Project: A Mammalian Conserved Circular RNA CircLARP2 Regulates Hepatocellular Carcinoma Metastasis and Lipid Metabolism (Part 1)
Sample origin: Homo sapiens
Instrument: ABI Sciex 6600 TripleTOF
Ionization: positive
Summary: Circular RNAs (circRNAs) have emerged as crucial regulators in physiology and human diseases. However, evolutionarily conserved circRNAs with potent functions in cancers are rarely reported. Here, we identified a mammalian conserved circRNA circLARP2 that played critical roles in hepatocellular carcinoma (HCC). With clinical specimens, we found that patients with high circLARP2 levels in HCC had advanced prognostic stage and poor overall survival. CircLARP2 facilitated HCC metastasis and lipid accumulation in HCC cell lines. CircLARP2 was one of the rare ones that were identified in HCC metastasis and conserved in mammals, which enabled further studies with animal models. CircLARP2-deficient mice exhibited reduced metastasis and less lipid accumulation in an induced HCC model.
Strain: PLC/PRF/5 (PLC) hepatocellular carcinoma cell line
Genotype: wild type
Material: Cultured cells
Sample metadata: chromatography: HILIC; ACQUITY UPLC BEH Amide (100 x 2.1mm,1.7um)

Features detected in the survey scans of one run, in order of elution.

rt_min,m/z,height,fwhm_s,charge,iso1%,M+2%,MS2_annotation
1.34,318.298,1.4e5,8,1,20,3,
1.37,362.325,2.0e4,10,1,25,5,
1.38,344.226,8.1e4,16,1,18,-,
1.38,327.200,7.6e4,16,1,18,-,
1.40,246.243,5.1e5,7,1,14,2,C14H32NO2+
1.46,203.101,2.3e4,13,1,14,-,
1.51,388.253,6.5e4,12,1,20,3,
1.53,230.247,2.7e4,22,1,21,-,
1.53,371.225,2.6e4,17,1,24,-,
1.57,218.211,1.4e5,15,1,14,-,
1.62,262.237,6.3e4,15,1,16,3,
1.64,298.097,7.7e5,16,1,10,4,
1.64,290.269,2.1e5,12,-,-,-,
1.64,136.061,7.1e4,16,1,7,-,
1.65,432.279,3.9e4,15,1,25,6,
1.67,291.271,3.0e4,13,1,14,-,
1.71,144.065,2.6e4,14,-,-,-,C6H10NO3+
1.80,476.305,2.6e4,12,1,22,5,
1.88,282.279,1.9e4,7,1,19,-,
1.90,170.081,1.3e5,30,1,8,-,pyridoxine; C8H11NO3 [M+H]+
1.90,152.070,7.1e4,29,1,8,1,C8H10NO2+
1.91,202.180,3.0e4,13,-,-,-,4-Hydroxy-1-(2-hydroxyethyl)-2;2;6;6-tetramethylpiperidine; C11H23NO2 [M+H]+
1.91,226.179,2.3e4,9,1,14,-,
1.91,134.060,2.1e4,32,1,10,-,
1.93,520.331,1.7e4,10,1,24,5,C22H50NO12+
1.93,130.065,1.7e4,65,-,-,-,
2.10,732.554,4.8e4,14,-,-,-,
2.12,167.092,2.5e4,11,1,9,-,
2.15,246.152,1.7e4,20,-,-,-,
2.17,234.185,3.9e4,5,1,17,2,
2.18,367.131,5.4e4,17,-,-,-,
2.20,314.341,1.8e4,5,1,23,-,
2.23,286.311,9.8e4,4,1,16,1,
2.28,258.279,2.0e5,4,1,15,1,
2.33,792.587,1.9e4,5,1,47,-,
2.35,806.567,2.5e4,5,1,48,-,
2.36,230.247,5.3e5,4,1,12,1,
2.38,786.599,3.0e5,5,1,40,13,
2.38,784.582,4.2e4,5,1,40,-,
2.38,808.580,3.2e4,7,1,45,-,
2.38,744.585,2.5e4,6,1,47,-,
2.39,772.588,1.8e4,5,1,48,-,
2.40,758.569,2.0e5,5,1,39,-,
2.40,782.565,4.3e4,9,1,44,-,
2.41,760.584,6.4e5,5,1,39,8,
2.41,746.582,4.7e4,4,-,-,-,
2.41,184.072,2.0e4,7,1,7,-,
2.43,730.535,2.1e4,5,1,46,-,
2.44,732.553,4.3e5,4,1,39,9,
2.44,130.158,2.3e5,3,1,8,-,
2.44,718.569,3.2e4,6,1,40,-,C40H80NO7P [M+H]+
2.45,202.216,2.8e4,3,1,12,-,
2.45,754.534,2.8e4,5,1,44,-,
2.46,704.522,3.0e4,4,1,40,-,
2.47,706.537,5.5e4,4,1,39,9,
2.49,678.505,1.9e4,4,1,39,9,C36H72NO8P [M+H]+
2.53,522.354,2.7e4,10,1,27,-,LPC 18:1; C26H52NO7P [M+H]+
2.61,318.300,2.7e4,4,1,19,-,
2.68,252.092,3.0e4,5,1,14,5,
2.68,344.142,2.3e4,6,1,19,5,
2.79,426.356,7.1e4,4,1,34,-,CAR 18:1; C25H47NO4 [M+H]+
2.79,227.124,2.1e4,8,1,17,-,
2.81,114.065,3.4e5,9,1,6,-,C4H8N3O+
2.82,268.104,3.3e6,10,1,11,1,
2.82,210.133,3.2e4,11,-,-,-,
2.83,136.061,2.4e5,10,1,7,2,C5H6N5+
2.83,400.342,1.7e5,3,1,29,3,C23H46NO4+
2.84,398.322,4.0e4,4,1,24,-,C23H44NO4+
2.84,372.075,2.0e4,9,-,-,-,
2.89,372.307,1.0e5,3,1,24,3,
2.90,347.160,4.1e4,5,1,17,5,
2.90,508.372,2.6e4,8,1,28,-,
2.90,434.335,2.4e4,5,1,25,-,
2.90,729.587,1.8e4,6,1,51,-,
2.92,703.575,1.2e6,4,1,38,8,
2.92,701.557,1.5e5,4,1,44,-,C39H78N2O6P+
2.92,184.073,6.5e4,5,1,7,-,
2.92,309.124,2.5e4,5,1,24,10,
2.94,689.558,8.5e4,4,1,42,9,
2.95,675.542,1.7e5,4,1,37,8,SM 32:1;O2; C37H75N2O6P [M+H]+
2.97,344.280,2.0e4,5,1,22,-,
2.98,506.359,3.0e4,4,1,26,-,
2.99,466.327,3.8e4,3,1,25,-,
3.00,480.344,1.3e5,4,1,22,4,C24H51NO6P+
3.03,331.204,4.7e4,4,1,14,6,
3.06,568.339,1.5e5,4,1,29,-,
3.06,570.349,5.0e4,4,1,25,-,
3.06,550.384,2.8e4,4,1,30,17,LPC 20:1; C28H56NO7P [M+H]+
3.07,544.338,7.0e4,3,1,28,-,
3.07,546.351,2.7e4,5,1,34,-,LPC 20:3; C28H52NO7P [M+H]+
3.09,524.368,2.2e5,3,1,21,4,
3.09,309.127,5.0e4,3,1,19,-,
3.09,164.056,4.6e4,15,-,-,-,C6H6N5O+
3.10,522.355,1.9e6,3,1,25,-,
3.12,520.338,9.8e4,4,1,27,-,
3.12,438.295,3.4e4,4,1,29,-,C21H45NO6P+
3.12,510.353,3.0e4,4,1,28,5,
3.13,508.337,3.4e4,4,1,30,-,
3.13,570.340,2.3e4,5,1,46,-,
3.14,496.339,1.2e6,4,1,21,4,
3.16,494.323,4.7e5,3,1,20,-,
3.16,238.107,3.9e4,4,1,15,-,C12H16NO4+
3.16,192.101,2.9e4,4,1,17,-,
3.16,388.226,1.8e4,4,1,23,-,
3.17,233.095,4.7e4,4,1,12,5,C9H17N2O3S+
3.17,526.291,2.6e4,5,1,29,19,
3.20,482.355,6.1e4,4,1,22,5,
3.21,468.308,9.5e4,4,1,20,3,C22H47NO7P+
3.22,74.095,1.8e5,3,1,4,-,
3.22,480.307,2.2e4,5,1,24,-,C23H47NO7P+
3.23,625.518,1.4e5,4,1,39,-,
3.24,627.534,2.9e5,4,1,39,-,
3.24,629.548,9.6e4,4,1,30,14,
3.26,599.503,5.4e4,4,1,36,-,
3.27,601.517,4.4e4,4,1,39,-,
3.28,603.534,1.4e5,4,1,39,-,
3.29,158.117,2.4e4,4,1,8,-,C8H16NO2+
3.29,120.080,1.9e4,4,1,7,-,
3.30,575.501,4.4e4,4,1,34,-,
3.32,577.517,3.8e4,4,1,32,6,
3.32,277.118,3.4e4,3,1,16,-,
3.41,247.106,3.5e5,4,1,13,1,N-Acetyltryptophan; C13H14N2O3 [M+H]+
3.41,201.101,1.1e5,4,1,14,-,C12H13N2O+
3.41,188.070,9.4e4,4,-,-,-,
3.41,229.096,8.8e4,4,1,12,1,
3.41,205.096,6.0e4,4,1,12,1,Tryptophan; C11H12N2O2 [M+H]+
3.41,159.091,4.7e4,4,1,10,-,
3.41,130.064,3.1e4,4,1,11,-,
3.44,219.079,7.6e4,4,1,9,4,C8H15N2O3S+
3.51,104.106,1.5e6,3,1,5,-,
3.57,275.142,1.4e5,4,1,10,-,C12H23N2O3S+
3.57,144.065,3.2e4,4,-,-,-,
3.58,254.102,4.2e5,3,1,9,1,
3.58,208.097,2.3e5,3,1,10,-,C11H14NO3+
3.58,210.080,1.1e5,3,1,8,4,
3.58,332.164,9.4e4,4,1,16,5,
3.58,236.091,3.4e4,4,1,14,3,
3.59,205.063,2.5e5,4,1,7,4,
3.60,137.045,1.1e5,11,1,6,1,
3.62,260.184,3.7e4,4,1,14,-,
3.67,203.048,1.8e4,6,1,9,-,
3.68,224.091,9.0e4,4,1,10,2,
3.68,178.086,7.2e4,4,1,10,-,
3.68,246.073,6.0e4,4,-,-,-,
3.68,182.081,5.6e4,4,1,9,-,
3.68,136.074,5.2e4,4,1,7,-,
3.68,74.096,1.9e4,6,1,6,-,
3.68,206.081,1.9e4,4,-,-,-,
3.85,191.047,2.4e5,4,1,6,4,C6H11N2O3S+
3.85,88.021,2.5e4,5,1,4,5,
3.86,213.029,2.0e4,4,1,9,6,C6H10N2NaO3S+
3.88,271.074,2.9e4,12,1,19,-,
3.91,246.170,9.4e5,7,1,11,2,
3.92,266.138,1.7e4,4,1,19,-,
3.93,524.294,1.7e4,7,1,27,-,C24H47NO9P+
3.97,256.103,3.2e4,6,1,12,3,
3.97,235.075,1.8e4,4,1,12,5,C8H15N2O4S+
4.02,341.304,3.6e4,4,1,20,3,
4.02,583.323,3.5e4,4,1,26,4,
4.02,238.093,2.4e4,9,1,20,-,
4.02,244.063,2.1e4,3,-,-,-,
4.02,222.079,1.9e4,5,1,10,-,
4.04,260.075,2.8e4,6,-,-,-,
4.04,276.048,2.3e4,10,1,11,6,
4.04,339.289,1.8e4,4,1,21,-,
4.04,581.308,1.7e4,4,1,28,-,
4.12,473.151,2.0e4,7,1,26,-,
4.15,232.154,2.2e6,5,1,10,1,C11H22NO4+
4.15,166.085,5.2e5,8,1,10,-,
4.15,465.166,1.5e5,7,1,17,5,
4.15,222.096,9.8e4,9,1,11,3,C8H16NO6+
4.15,103.053,9.4e4,7,1,10,-,C8H7+
4.15,173.080,3.4e4,5,1,11,5,
4.16,120.079,1.1e6,7,1,8,-,C8H10N+
4.16,149.058,2.5e4,7,-,-,-,
4.16,144.065,2.5e4,8,-,-,-,
4.16,144.079,2.2e4,8,-,-,-,
4.17,244.079,1.3e6,12,1,7,1,
4.17,205.096,2.4e5,9,1,12,-,
4.17,204.085,2.1e5,8,-,-,-,
4.17,138.054,1.2e5,8,1,10,1,
4.17,186.075,1.1e5,7,1,11,-,
4.17,168.064,5.9e4,7,-,-,-,
4.17,159.091,3.2e4,7,1,13,-,
4.17,118.064,2.7e4,9,-,-,-,
4.17,126.054,1.9e4,9,1,9,-,C6H8NO2+
4.18,188.070,6.6e5,9,1,11,1,
4.18,146.059,5.4e4,9,1,11,-,
4.18,206.097,2.6e4,7,-,-,-,
4.21,104.106,4.0e5,6,1,6,-,
4.22,260.053,1.1e5,14,1,11,8,
4.23,249.060,1.7e4,8,-,-,-,
4.25,86.096,3.6e5,8,1,5,-,
4.25,227.078,3.7e4,7,1,18,-,
4.25,306.079,3.5e4,6,1,15,2,
4.25,322.052,3.3e4,8,-,-,-,
4.25,243.050,1.8e4,5,-,-,-,
4.26,132.100,4.6e5,8,1,6,1,
4.28,158.117,2.5e4,5,1,10,-,
4.30,203.052,2.3e4,6,-,-,-,
4.35,189.135,8.8e4,7,-,-,-,C7H17N4O2+
4.36,118.085,8.8e5,3,1,5,-,
4.36,306.213,3.0e5,3,1,13,2,
4.36,189.133,8.6e4,5,1,8,-,C7H17N4O2+
4.36,257.146,8.3e4,3,1,12,-,
4.36,140.068,3.4e4,3,-,-,-,
4.36,235.164,3.0e4,2,-,-,-,
4.38,273.121,5.3e5,3,1,10,6,
4.39,156.041,9.3e5,5,1,4,5,
4.39,546.113,1.3e5,3,1,18,24,
4.39,241.998,2.7e4,9,1,10,13,
4.41,377.064,1.7e5,8,1,11,21,
4.41,911.116,2.2e4,3,-,-,-,
4.42,475.039,1.6e5,5,1,17,-,
4.42,840.045,3.9e4,5,-,-,-,
4.42,573.016,3.4e4,5,1,20,38,
4.42,742.067,3.1e4,5,1,31,48,
4.42,842.042,2.2e4,5,1,29,24,
4.43,208.013,6.9e5,6,1,6,12,
4.43,403.967,3.2e5,4,1,9,26,
4.43,305.991,2.8e5,5,1,8,19,
4.43,332.894,2.8e5,3,1,6,26,
4.43,697.898,1.4e5,3,1,16,48,
4.43,599.920,1.3e5,3,1,14,42,
4.43,528.847,1.0e5,3,1,12,44,
4.43,626.824,9.0e4,3,1,13,48,
4.43,768.972,8.4e4,5,1,25,49,
4.43,670.994,6.4e4,5,1,21,49,
4.43,501.941,4.4e4,4,-,-,-,
4.43,430.869,3.5e4,3,1,11,41,
4.43,404.968,2.9e4,5,-,-,-,
4.43,503.942,1.8e4,4,1,14,18,
4.44,234.918,6.0e5,3,-,-,-,
4.44,136.940,2.9e5,4,1,3,13,
4.44,236.916,1.1e5,3,-,-,-,
4.45,477.038,4.4e4,5,-,-,-,
4.46,176.874,2.8e4,8,-,-,-,
4.47,296.029,4.0e4,6,-,-,-,
4.49,465.078,2.4e4,3,1,16,21,
4.50,220.117,1.0e5,5,1,10,2,pantothenic acid; C9H17NO5 [M+H]+
4.50,258.072,3.6e4,9,1,14,-,
4.50,425.143,1.9e4,3,-,-,-,
4.51,256.095,2.0e5,3,1,14,-,
4.51,197.020,8.3e4,3,1,8,8,
4.51,138.054,1.9e4,7,1,8,-,C7H8NO2+
4.52,473.223,3.3e4,3,1,13,-,C20H38KN2O8+
4.52,204.087,3.2e4,5,1,18,-,C8H14NO5+
4.52,186.075,2.0e4,7,1,10,-,
4.53,218.138,3.0e6,5,1,11,1,
4.53,159.064,7.0e4,5,1,9,-,
4.53,435.266,3.8e4,3,1,19,-,C20H39N2O8+
4.57,260.052,1.5e5,8,-,-,-,
4.57,278.064,1.8e4,9,1,24,-,
4.59,244.078,6.6e4,9,1,10,2,
4.62,150.058,1.6e5,9,1,6,-,Methionine; C5H11NO2S [M+H]+
4.62,133.031,1.3e5,8,1,6,5,
4.62,104.052,4.0e4,8,1,6,-,
4.64,120.101,3.3e4,11,1,8,-,
4.65,137.070,3.3e5,9,1,6,-,
4.70,162.075,2.4e5,6,1,6,1,C6H12NO4+
4.70,130.049,8.4e4,6,1,5,1,
4.70,116.070,6.6e4,6,1,5,-,
4.70,84.043,4.4e4,6,1,5,-,C4H6NO+
4.70,145.049,2.7e4,6,1,8,2,
4.70,184.057,1.8e4,5,1,9,-,
4.71,206.039,2.1e4,6,1,8,-,
4.73,222.012,3.3e4,5,1,6,8,
4.75,437.012,4.0e4,2,1,12,-,
4.76,237.988,2.6e5,4,1,5,12,
4.76,225.968,4.3e4,4,1,6,15,
4.76,534.986,1.8e4,3,-,-,-,
4.77,176.874,6.3e4,6,1,2,22,
4.77,335.963,5.5e4,4,-,-,-,
4.77,433.940,5.4e4,4,1,11,29,
4.77,316.919,2.8e4,6,1,7,27,
4.77,218.942,2.6e4,6,1,6,14,
4.77,727.869,2.2e4,4,1,19,56,
4.77,629.893,2.1e4,4,-,-,-,
4.80,610.847,1.8e4,5,-,-,-,
4.80,512.871,1.7e4,5,1,13,44,
4.80,666.756,1.6e4,5,1,15,52,
4.84,389.951,2.4e5,7,1,10,28,
4.84,447.006,3.8e4,5,1,13,29,
4.84,349.031,2.9e4,5,1,13,22,
4.84,642.958,2.5e4,6,1,22,46,
4.84,72.080,2.1e4,9,-,-,-,
4.84,201.934,1.8e4,11,-,-,-,
4.85,193.997,3.7e5,7,1,5,14,
4.85,291.974,2.2e5,7,1,7,20,
4.85,585.904,1.5e5,7,1,14,40,
4.85,182.080,3.6e4,17,-,-,-,Tyrosine; C9H11NO3 [M+H]+
4.85,740.936,3.6e4,6,1,22,57,
4.85,165.054,2.8e4,17,-,-,-,
4.85,136.075,2.5e4,17,-,-,-,
4.86,257.992,3.0e5,9,1,11,14,
4.86,683.881,1.9e5,7,1,16,48,
4.86,295.947,6.7e4,9,1,11,24,
4.86,393.924,2.6e4,9,-,-,-,
4.86,355.968,2.4e4,8,1,30,25,
4.88,589.877,6.6e4,7,1,17,47,
4.88,453.944,6.5e4,8,1,18,33,
4.88,487.926,4.8e4,8,1,14,36,
4.88,687.865,3.9e4,4,-,-,-,
4.88,491.902,2.5e4,4,1,21,45,
4.88,689.855,1.7e4,5,-,-,-,
4.89,234.916,2.0e6,12,1,4,18,
4.89,332.893,1.2e6,11,1,5,26,
4.89,136.939,7.7e5,12,1,2,14,
4.89,629.822,3.4e4,9,-,-,-,
4.89,336.889,3.1e4,11,1,8,8,
4.89,238.913,2.8e4,9,-,-,-,
4.89,431.872,2.0e4,6,-,-,-,
4.89,781.856,1.8e4,9,1,25,61,
4.90,626.824,6.5e5,9,1,10,44,
4.90,528.847,6.1e5,10,1,10,40,
4.90,430.870,1.8e5,10,1,9,38,
4.90,724.800,6.1e4,9,1,19,59,
4.90,822.775,4.2e4,9,1,19,66,
4.91,630.818,6.2e4,10,1,12,16,
4.91,532.842,4.3e4,11,1,13,-,
4.91,920.753,2.2e4,9,1,30,88,
4.91,747.875,1.7e4,8,-,-,-,
4.93,340.053,2.9e4,6,1,20,21,
4.95,183.005,8.0e4,5,1,10,8,
4.95,340.056,3.0e4,5,1,19,20,
4.97,242.078,2.5e5,6,1,11,7,
4.97,204.122,1.4e5,6,1,10,1,Acetylcarnitine; C9H17NO4 [M+H]+
4.98,681.865,6.4e4,4,1,16,-,
4.98,583.888,6.2e4,4,1,14,-,
4.98,485.912,2.4e4,4,1,14,-,
4.99,289.958,1.7e5,4,1,7,-,
4.99,736.908,3.5e4,3,1,21,85,
4.99,640.939,1.9e4,5,1,16,35,
5.00,442.977,1.1e5,4,1,13,-,
5.00,444.986,3.7e4,3,-,-,-,
5.00,791.948,2.3e4,3,1,28,-,
5.00,693.970,2.1e4,4,1,23,-,
5.00,540.953,2.0e4,4,-,-,-,
5.00,395.094,1.7e4,5,1,16,-,
5.00,793.957,1.7e4,3,-,-,-,
5.01,191.982,5.0e5,6,1,5,11,
5.01,345.001,2.0e5,4,1,10,-,
5.01,427.004,2.2e4,4,1,12,-,
5.01,595.995,2.2e4,3,-,-,-,
5.01,749.014,1.9e4,4,-,-,-,
5.03,498.020,2.2e5,3,1,14,36,
5.03,482.046,3.4e4,4,1,14,26,
5.03,651.037,2.7e4,3,-,-,-,
5.03,400.966,2.1e4,4,1,13,30,
5.04,116.070,3.4e5,7,1,5,-,
5.04,70.064,1.6e5,7,1,5,-,
5.04,329.026,2.1e4,4,1,12,15,
5.05,511.999,4.6e4,4,-,-,-,
5.06,358.979,2.1e4,4,-,-,-,
5.06,525.978,2.1e4,3,-,-,-,
5.07,205.960,8.5e4,4,1,6,11,
5.09,265.111,6.7e5,4,1,10,3,C12H17N4OS+
5.09,122.070,1.6e5,4,1,7,-,
5.09,144.046,9.6e4,4,1,8,4,
5.09,130.049,6.6e4,4,-,-,-,
5.09,372.957,4.9e4,4,1,16,-,
5.09,356.984,2.5e4,3,-,-,-,
5.09,84.044,2.2e4,4,-,-,-,
5.09,313.985,2.1e4,4,-,-,-,
5.11,176.007,3.3e4,4,-,-,-,
5.11,189.987,2.4e4,4,1,6,-,
5.12,160.034,6.7e4,3,1,5,-,
5.12,174.012,4.1e4,4,-,-,-,
5.12,338.018,2.8e4,3,-,-,-,
5.12,226.043,2.0e4,4,1,13,-,
5.12,300.944,2.0e4,3,-,-,-,
5.12,502.022,1.7e4,2,-,-,-,
5.14,284.971,1.3e5,3,1,6,7,
5.14,530.979,1.3e5,4,1,11,7,
5.14,448.976,8.1e4,4,1,10,8,
5.14,202.968,7.2e4,4,1,5,-,
5.14,324.039,6.1e4,3,-,-,-,
5.14,612.981,4.3e4,4,1,16,10,
5.14,570.047,4.0e4,3,1,17,-,
5.14,192.023,2.8e4,3,-,-,-,
5.14,356.029,2.7e4,4,-,-,-,
5.14,274.026,2.4e4,3,-,-,-,
5.14,366.973,2.0e4,3,-,-,-,
5.14,488.044,1.9e4,4,-,-,-,
5.15,602.036,3.7e4,3,1,17,-,
5.15,694.984,3.4e4,4,1,17,11,
5.15,520.034,2.5e4,3,-,-,-,
5.15,858.989,2.1e4,4,1,22,-,
5.15,776.988,2.1e4,4,1,28,-,
5.17,186.994,2.2e6,17,1,4,-,
5.17,104.991,3.8e5,18,1,3,-,
5.18,268.998,5.1e6,16,1,4,1,
5.18,433.004,3.1e6,14,-,-,-,
5.18,351.001,3.8e5,16,1,9,-,
5.18,268.166,1.9e4,18,-,-,-,
5.19,516.008,5.8e5,13,1,20,3,
5.19,435.007,5.4e4,14,1,13,-,
5.20,843.518,5.7e4,9,-,-,-,
5.20,761.513,3.6e4,9,-,-,-,
5.20,1061.695,1.7e4,7,-,-,-,
